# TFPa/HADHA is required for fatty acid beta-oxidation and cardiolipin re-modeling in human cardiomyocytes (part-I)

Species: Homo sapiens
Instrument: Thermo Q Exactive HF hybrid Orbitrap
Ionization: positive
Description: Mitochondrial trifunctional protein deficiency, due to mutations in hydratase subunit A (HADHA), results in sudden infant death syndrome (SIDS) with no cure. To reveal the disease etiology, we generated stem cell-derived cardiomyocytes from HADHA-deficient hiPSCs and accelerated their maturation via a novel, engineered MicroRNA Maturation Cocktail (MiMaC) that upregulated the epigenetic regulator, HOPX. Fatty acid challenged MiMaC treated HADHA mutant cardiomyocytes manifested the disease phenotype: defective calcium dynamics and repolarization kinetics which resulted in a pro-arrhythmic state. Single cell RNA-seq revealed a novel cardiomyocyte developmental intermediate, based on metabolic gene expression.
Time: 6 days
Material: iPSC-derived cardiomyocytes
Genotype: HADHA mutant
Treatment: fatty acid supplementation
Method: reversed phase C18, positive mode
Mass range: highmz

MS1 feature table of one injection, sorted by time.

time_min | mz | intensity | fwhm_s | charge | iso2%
4.38 | 1768.0814 | 6.8e4 | 2 | - | -
4.39 | 1791.0586 | 6.0e4 | 3 | - | -
4.39 | 1726.0428 | 3.6e4 | 3 | - | -
4.39 | 1769.0876 | 4.8e4 | 2 | - | -
4.40 | 1613.0517 | 4.4e4 | 8 | - | -
4.45 | 1640.0774 | 3.5e4 | 1 | - | -
4.46 | 1254.7850 | 6.5e4 | 3 | - | -
4.46 | 1564.1142 | 3.4e4 | 1 | - | -
4.46 | 1642.0552 | 5.8e4 | 4 | - | -
4.46 | 1267.7502 | 3.8e4 | 3 | - | -
4.46 | 1275.7590 | 2.7e5 | 3 | 1 | 32
4.46 | 1521.1033 | 9.7e4 | 2 | 1 | 46
4.46 | 1532.0682 | 9.7e4 | 3 | 1 | 74
4.46 | 1253.7803 | 9.4e4 | 3 | - | -
4.46 | 1499.1174 | 6.5e4 | 2 | 1 | 43
4.46 | 1702.0290 | 4.7e4 | 4 | 1 | 77
4.46 | 1619.0541 | 4.1e4 | 4 | - | -
4.46 | 1591.0727 | 3.5e4 | 2 | - | -
4.46 | 1740.9893 | 3.4e4 | 3 | 1 | -
4.46 | 1760.9842 | 3.3e4 | 4 | - | -
4.46 | 1657.0399 | 3.3e4 | 5 | - | -
4.46 | 1745.9860 | 3.3e4 | 4 | 1 | -
4.47 | 1510.0858 | 9.5e4 | 2 | 1 | 83
4.47 | 1665.0830 | 6.3e4 | 3 | 1 | 88
4.47 | 1709.0592 | 5.8e4 | 2 | - | -
4.47 | 1639.0768 | 5.7e4 | 3 | - | -
4.47 | 1255.7904 | 5.7e4 | 3 | 1 | -
4.47 | 1616.0530 | 5.1e4 | 4 | 1 | -
4.47 | 1244.3015 | 4.5e4 | 3 | 1 | -
4.47 | 1622.0615 | 4.5e4 | 4 | - | -
4.47 | 1647.0555 | 4.2e4 | 3 | 1 | -
4.47 | 1251.2747 | 4.1e4 | 2 | - | -
4.47 | 1444.0715 | 3.6e4 | 2 | 1 | -
4.47 | 1238.7684 | 3.6e4 | 2 | 2 | -
4.47 | 1229.7790 | 3.5e4 | 3 | 2 | -
4.47 | 1536.1045 | 3.3e5 | 3 | 1 | 52
4.47 | 1608.1053 | 2.7e5 | 2 | 1 | 56
4.47 | 1558.0872 | 2.4e5 | 3 | 1 | -
4.47 | 1641.0551 | 8.9e4 | 2 | - | -
4.47 | 1686.0700 | 8.0e4 | 4 | 1 | 85
